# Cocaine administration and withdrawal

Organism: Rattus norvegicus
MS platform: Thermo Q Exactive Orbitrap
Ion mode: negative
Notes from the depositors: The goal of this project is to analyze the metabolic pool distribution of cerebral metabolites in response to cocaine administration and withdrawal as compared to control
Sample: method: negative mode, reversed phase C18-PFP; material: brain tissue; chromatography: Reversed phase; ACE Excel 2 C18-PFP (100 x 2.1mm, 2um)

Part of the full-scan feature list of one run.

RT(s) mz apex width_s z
185 739.2 6.3e3 5 -
185 305.2 5.7e3 2 -
186 989.2 9.7e3 4 -
186 714.5 1.2e4 2 -
186 539.2 5.9e3 4 -
187 803.4 1.2e4 6 1
187 802.8 1.2e4 2 -
187 677.4 1.1e4 2 1
187 815.7 7.5e3 2 -
187 300.1 7.3e3 5 -
187 497.3 6.4e3 3 -
187 915.9 5.7e3 3 -
188 228.1 3.7e4 2 -
188 325.9 1.1e4 4 -
188 312.2 5.9e3 3 -
188 805.0 5.7e3 2 -
188 773.9 2.2e4 3 1
188 627.2 1.1e4 3 -
188 987.3 9.9e3 2 -
188 328.0 9.3e3 5 1
188 777.9 9.3e3 2 1
188 556.6 8.1e3 5 -
188 995.0 6.3e3 11 1
188 608.0 5.7e3 3 1
189 507.0 3.9e4 3 1
189 619.4 3.5e4 4 1
189 754.0 3.2e4 2 1
189 511.0 3.2e4 3 1
189 998.8 3.2e4 2 1
189 752.0 2.7e4 3 1
189 756.1 2.0e4 3 -
189 627.7 1.9e4 2 1
189 775.8 1.8e4 3 1
189 629.7 1.8e4 3 1
189 229.2 1.5e4 3 1
189 846.1 1.2e4 4 1
189 472.1 1.2e4 2 -
189 750.0 1.2e4 2 1
189 793.9 1.1e4 4 1
189 527.0 1.0e4 4 -
189 791.9 9.0e3 3 -
189 342.1 7.8e3 2 -
189 789.7 7.7e3 4 1
189 831.8 6.8e3 4 -
189 769.4 6.0e3 3 -
189 327.1 5.9e3 3 -
189 979.0 5.9e3 2 -
189 613.1 5.7e3 2 1
189 771.8 1.3e4 3 1
189 997.7 1.0e4 2 -
189 792.8 8.2e3 3 -
189 959.5 8.2e3 4 1
189 235.2 7.4e3 2 -
189 841.8 7.2e3 3 -
189 302.0 6.1e3 3 -
189 910.2 6.1e3 4 -
189 501.1 6.0e3 4 -
189 646.0 6.0e3 3 -
189 977.1 5.8e3 3 -
190 859.6 2.5e4 3 -
190 869.2 8.5e3 3 -
190 881.3 8.2e3 3 -
190 996.2 7.7e3 4 -
190 633.1 7.5e3 4 -
190 930.0 6.9e3 7 -
190 515.3 6.2e3 3 -
190 330.2 6.1e3 2 -
190 869.7 1.4e4 3 1
190 354.1 1.0e4 3 -
191 802.9 8.8e3 3 -
191 945.9 6.4e3 3 -
191 458.2 6.0e3 4 -
191 936.4 1.4e4 1 -
191 605.2 8.4e3 3 1
191 431.3 1.2e4 2 -
191 882.1 1.0e4 2 1
191 911.6 5.9e3 3 1
191 720.5 5.8e3 4 -
192 908.7 1.2e4 2 1
192 907.8 8.1e3 4 -
192 983.7 7.0e3 3 1
192 890.6 7.1e3 2 -
192 223.1 6.3e3 3 -
192 983.3 5.9e3 5 -
193 886.4 6.5e3 5 -
193 885.5 5.9e3 5 -
193 988.3 5.8e3 3 -
193 975.4 1.3e4 2 -
193 987.8 1.2e4 4 1
193 826.8 1.1e4 4 -
193 908.1 9.7e3 9 -
193 848.5 6.8e3 4 1
193 740.0 6.3e3 3 -
193 939.6 5.9e3 5 1
194 947.6 1.1e4 4 1
194 756.5 9.9e3 2 -
194 827.4 9.5e3 3 1
194 285.2 8.3e3 2 -
194 867.7 7.1e3 3 -
194 158.1 6.9e3 3 -
194 867.2 8.9e3 4 -
194 488.2 8.3e3 2 1
194 901.5 6.4e3 5 -
194 949.7 6.3e3 4 1
195 376.1 7.2e3 2 -
195 938.6 7.1e3 4 -
195 930.8 5.8e3 4 -
196 320.0 7.6e3 2 -
196 914.5 7.5e3 2 -
196 391.3 6.5e3 5 -
196 742.2 6.7e3 2 -
197 801.9 3.5e4 2 -
197 675.2 1.6e4 4 1
197 359.2 1.3e4 2 -
197 812.7 8.5e3 2 -
197 811.8 7.2e3 2 -
197 932.4 2.9e4 3 1
197 823.5 9.0e3 4 -
197 390.3 7.2e3 2 -
197 913.8 6.7e3 3 -
198 844.6 6.2e3 5 1
198 197.0 1.0e4 3 -
198 951.6 8.2e3 1 -
198 341.2 6.4e3 4 -
199 943.2 1.7e4 4 1
199 954.1 8.0e3 5 -
199 322.2 7.2e3 2 -
199 375.2 6.1e3 3 -
199 974.4 8.3e3 3 -
200 476.3 1.4e4 2 1
200 243.2 8.4e3 3 -
200 954.8 6.6e3 6 1
200 240.0 6.3e3 2 -
201 862.1 2.4e4 3 -
201 719.2 7.5e3 4 1
201 986.4 7.0e3 3 1
202 867.7 1.6e4 3 1
202 405.3 9.3e3 2 1
202 995.3 8.5e3 4 -
202 879.8 7.8e3 2 -
202 578.3 7.0e3 3 1
202 894.8 7.0e3 3 -
202 796.5 6.5e3 5 1
202 893.8 6.3e3 2 -
202 350.2 1.9e4 2 1
202 304.1 1.7e4 2 1
202 850.5 1.5e4 2 -
202 869.2 8.5e3 2 1
202 493.4 6.5e3 3 1
202 597.3 6.2e3 3 -
202 314.3 6.0e3 2 -
203 796.8 1.2e4 2 1
203 213.1 9.5e3 3 -
203 553.1 9.5e3 2 1
203 900.1 1.3e4 3 -
203 833.8 6.4e3 3 -
204 431.3 2.0e4 2 1
204 292.1 1.2e4 2 1
204 929.4 9.1e3 3 -
204 460.3 9.0e3 2 1
204 797.2 8.9e3 4 1
204 930.4 1.1e4 3 -
204 322.2 1.1e4 2 1
204 942.6 8.8e3 5 -
204 738.4 7.9e3 3 -
204 852.7 6.8e3 3 -
204 981.6 6.7e3 2 -
205 932.1 2.3e4 3 1
205 966.2 1.8e4 4 -
205 488.3 1.1e4 2 1
205 957.2 1.0e4 4 1
205 946.3 2.8e4 3 1
205 967.1 2.6e4 4 1
205 932.7 1.7e4 3 1
205 977.4 1.2e4 2 -
205 605.1 1.0e4 3 1
205 968.8 8.3e3 4 -
205 975.0 6.4e3 2 -
206 787.7 1.4e4 4 1
206 781.7 6.0e3 4 -
206 752.5 3.7e4 3 1
206 818.9 7.9e3 3 -
206 783.1 7.3e3 3 1
206 763.5 6.8e3 3 -
206 899.3 6.5e3 7 -
206 921.4 5.9e3 2 -
207 324.1 1.6e4 2 1
207 281.2 1.6e4 2 1
207 997.6 1.2e4 5 -
207 960.6 6.3e3 4 -
207 371.2 6.1e3 3 -
207 939.2 2.9e4 2 1
207 773.9 1.1e4 2 -
207 635.1 8.1e3 4 -
207 980.7 6.4e3 5 -
207 924.8 6.2e3 3 1
208 936.9 2.8e4 2 1
208 596.6 2.3e4 2 1
208 873.1 1.8e4 2 -
208 381.3 1.6e4 2 1
